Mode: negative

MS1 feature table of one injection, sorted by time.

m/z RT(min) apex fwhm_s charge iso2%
1338.007 17.53 3.4e1 5 - -
932.722 17.53 2.0e1 3 - -
1218.858 17.53 2.0e1 5 - -
835.662 17.53 1.6e1 5 - -
763.582 17.54 5.1e1 9 - -
903.681 17.54 4.9e1 5 - -
1221.856 17.54 2.8e1 5 - -
1039.799 17.54 2.0e1 4 - -
1079.784 17.55 4.2e1 4 - -
807.634 17.55 3.6e1 6 - -
713.190 17.55 2.8e1 5 - -
1206.866 17.55 2.7e1 3 - -
1009.789 17.55 2.4e1 4 - -
1109.877 17.56 6.0e1 5 1 -
1179.872 17.56 5.8e1 7 - -
711.520 17.56 5.1e1 10 - -
1195.891 17.56 4.9e1 4 - -
1101.840 17.56 4.8e1 12 - -
643.451 17.56 3.0e1 3 - -
1021.817 17.56 2.2e1 7 - -
263.175 17.56 1.5e1 3 - -
886.699 17.56 6.2e1 2 - -
1047.782 17.56 5.9e1 7 - -
1297.959 17.56 2.9e1 9 - -
125.937 17.56 2.5e1 3 - -
1065.813 17.57 4.5e1 4 - -
925.686 17.57 3.6e1 7 - -
1124.871 17.57 3.3e1 4 - -
1169.848 17.57 3.1e1 7 - -
1162.901 17.58 4.5e1 7 - -
1144.851 17.58 3.8e1 8 - -
1180.858 17.58 3.5e1 7 - -
1069.796 17.58 2.9e1 4 - -
1062.797 17.58 2.7e1 6 - -
983.779 17.59 5.3e1 4 - -
125.907 17.59 4.6e1 9 - -
977.729 17.59 3.0e1 6 - -
303.777 17.59 2.9e1 4 - -
325.193 17.59 2.4e1 11 - -
847.610 17.59 2.1e1 3 - -
1049.807 17.60 4.2e1 4 - -
438.353 17.60 2.2e1 5 - -
294.810 17.61 5.6e1 3 - -
130.938 17.61 5.1e1 5 - -
123.907 17.61 4.8e1 10 - -
1048.777 17.61 4.2e1 4 - -
132.930 17.61 3.6e1 9 - -
1139.848 17.61 3.5e1 6 - -
207.872 17.61 3.4e1 4 - -
1175.893 17.61 3.2e1 4 - -
219.872 17.61 3.1e1 4 - -
480.335 17.61 2.9e1 5 - -
1161.894 17.62 6.5e1 11 - -
1104.856 17.62 6.4e1 9 - -
985.799 17.62 6.2e1 7 - -
903.702 17.62 4.4e1 4 - -
1012.819 17.62 4.3e1 7 - -
1066.774 17.62 2.6e1 9 - -
1197.912 17.62 5.0e1 4 - -
1093.876 17.62 4.7e1 8 - -
1212.888 17.62 3.4e1 9 - -
125.932 17.62 3.2e1 8 - -
1267.943 17.62 3.1e1 6 - -
1282.948 17.62 2.8e1 5 - -
924.726 17.62 2.5e1 5 - -
1118.874 17.63 5.2e1 4 - -
1239.907 17.63 4.0e1 3 - -
692.492 17.63 3.9e1 4 - -
929.722 17.63 3.6e1 3 1 -
1052.749 17.63 2.6e1 4 - -
1125.872 17.63 2.0e1 5 - -
714.524 17.64 3.3e1 7 - -
1070.773 17.64 2.0e1 4 - -
713.534 17.65 6.1e1 3 - -
707.476 17.65 5.9e1 5 1 -
1128.862 17.65 5.2e1 11 - -
1013.815 17.65 4.8e1 7 - -
1296.930 17.65 3.3e1 5 - -
1176.859 17.65 2.7e1 5 - -
1167.840 17.65 2.6e1 4 - -
1164.851 17.65 2.4e1 4 - -
912.712 17.65 2.0e1 5 - -
699.509 17.66 5.8e1 3 - -
982.795 17.66 5.5e1 8 - -
1144.863 17.66 4.8e1 8 - -
1198.941 17.66 3.7e1 2 - -
1146.878 17.66 3.4e1 6 - -
1007.806 17.66 3.1e1 6 - -
1295.977 17.66 3.1e1 5 - -
977.750 17.66 3.0e1 5 - -
565.272 17.66 2.6e1 7 - -
787.564 17.67 4.7e1 5 - -
1155.840 17.67 3.7e1 4 - -
1233.862 17.67 3.2e1 5 - -
395.269 17.67 3.0e1 15 - -
913.693 17.67 2.2e1 3 - -
656.511 17.67 2.1e1 5 - -
673.500 17.67 1.9e1 5 - -
781.623 17.67 4.6e1 9 - -
787.584 17.67 4.2e1 4 - -
881.731 17.67 3.8e1 10 - -
1014.812 17.67 3.7e1 4 - -
895.722 17.67 2.5e1 5 - -
1006.785 17.67 2.3e1 3 - -
1103.852 17.68 6.3e1 15 - -
1101.825 17.68 5.0e1 4 - -
875.672 17.68 2.5e1 4 - -
1109.883 17.69 6.3e1 7 - -
889.670 17.69 5.8e1 3 - -
983.799 17.69 5.4e1 10 - -
953.782 17.69 5.4e1 15 - -
1077.816 17.69 4.1e1 7 - -
1130.854 17.69 3.8e1 5 - -
1240.900 17.69 3.8e1 4 - -
1137.859 17.70 6.1e1 11 - -
929.703 17.70 4.5e1 7 - -
764.599 17.70 2.9e1 4 - -
212.842 17.70 2.4e1 4 - -
1088.796 17.70 1.6e1 5 - -
1011.818 17.71 6.2e1 3 - -
1065.790 17.71 5.4e1 11 - -
1077.807 17.71 4.8e1 5 - -
1163.874 17.71 4.2e1 5 - -
1102.823 17.71 3.9e1 5 - -
1001.822 17.71 3.7e1 6 - -
437.347 17.72 6.5e1 7 1 -
647.415 17.72 4.6e1 6 - -
1078.830 17.72 4.2e1 11 - -
860.621 17.72 3.8e1 4 - -
1209.878 17.72 3.7e1 6 - -
574.447 17.72 3.6e1 6 - -
1338.010 17.72 3.2e1 5 - -
1071.791 17.72 2.5e1 5 - -
1440.053 17.72 2.3e1 9 - -
1252.874 17.72 1.9e1 6 - -
1129.851 17.73 5.9e1 5 - -
629.451 17.73 5.8e1 6 - -
986.818 17.73 5.0e1 5 - -
1048.811 17.73 3.9e1 4 - -
1159.863 17.73 3.8e1 5 - -
1085.814 17.73 3.1e1 7 - -
900.674 17.73 3.1e1 6 - -
1143.847 17.73 6.5e1 4 - -
871.662 17.73 6.0e1 2 - -
763.589 17.73 5.2e1 7 - -
1295.960 17.73 4.5e1 6 - -
1132.861 17.73 3.9e1 5 - -
144.928 17.73 3.8e1 7 - -
1160.898 17.73 2.9e1 3 - -
781.394 17.73 2.1e1 4 - -
629.467 17.74 5.4e1 5 - -
1138.872 17.74 4.8e1 15 - -
1295.926 17.74 3.9e1 4 - -
1281.958 17.74 3.0e1 7 - -
1153.843 17.74 2.9e1 5 - -
813.419 17.75 6.1e1 4 - -
796.413 17.75 6.0e1 3 - -
1197.932 17.75 5.3e1 5 - -
1049.786 17.75 4.8e1 7 - -
759.617 17.75 4.1e1 5 - -
635.442 17.75 3.8e1 4 - -
861.627 17.75 3.3e1 8 - -
1164.884 17.75 3.2e1 6 - -
1297.930 17.75 3.0e1 5 - -
815.447 17.75 2.9e1 3 - -
565.275 17.75 2.9e1 3 - -
833.665 17.75 2.7e1 3 - -
1255.899 17.75 2.7e1 6 - -
717.574 17.75 2.5e1 5 - -
200.862 17.76 5.7e1 8 - -
711.530 17.76 5.6e1 5 - -
1047.787 17.76 5.3e1 7 - -
1239.912 17.76 5.2e1 5 - -
656.524 17.76 3.1e1 4 - -
1296.962 17.77 4.5e1 5 - -
1338.999 17.77 3.2e1 3 - -
480.334 17.77 2.7e1 4 - -
1117.850 17.78 6.4e1 3 - -
134.898 17.78 5.2e1 10 - -
1220.811 17.78 3.4e1 5 - -
1283.958 17.78 2.0e1 5 - -
655.508 17.78 6.2e1 3 - -
199.856 17.78 5.8e1 8 - -
929.690 17.78 5.3e1 5 - -
1195.872 17.78 5.3e1 2 1 -
125.932 17.78 3.4e1 3 - -
925.228 17.78 2.3e1 5 - -
395.262 17.78 2.3e1 4 - -
203.878 17.79 3.3e1 5 - -
1253.929 17.79 3.2e1 7 - -
1113.832 17.79 3.2e1 6 - -
1021.806 17.79 2.7e1 3 - -
921.722 17.79 2.0e1 5 - -
762.580 17.83 6.4e1 4 - -
639.654 17.84 5.1e1 2 - -
790.555 17.85 5.3e1 2 - -
138.911 17.86 3.8e1 8 - -
289.802 17.89 5.1e1 4 - -
209.838 17.89 3.9e1 3 - -
252.836 17.89 3.4e1 4 - -
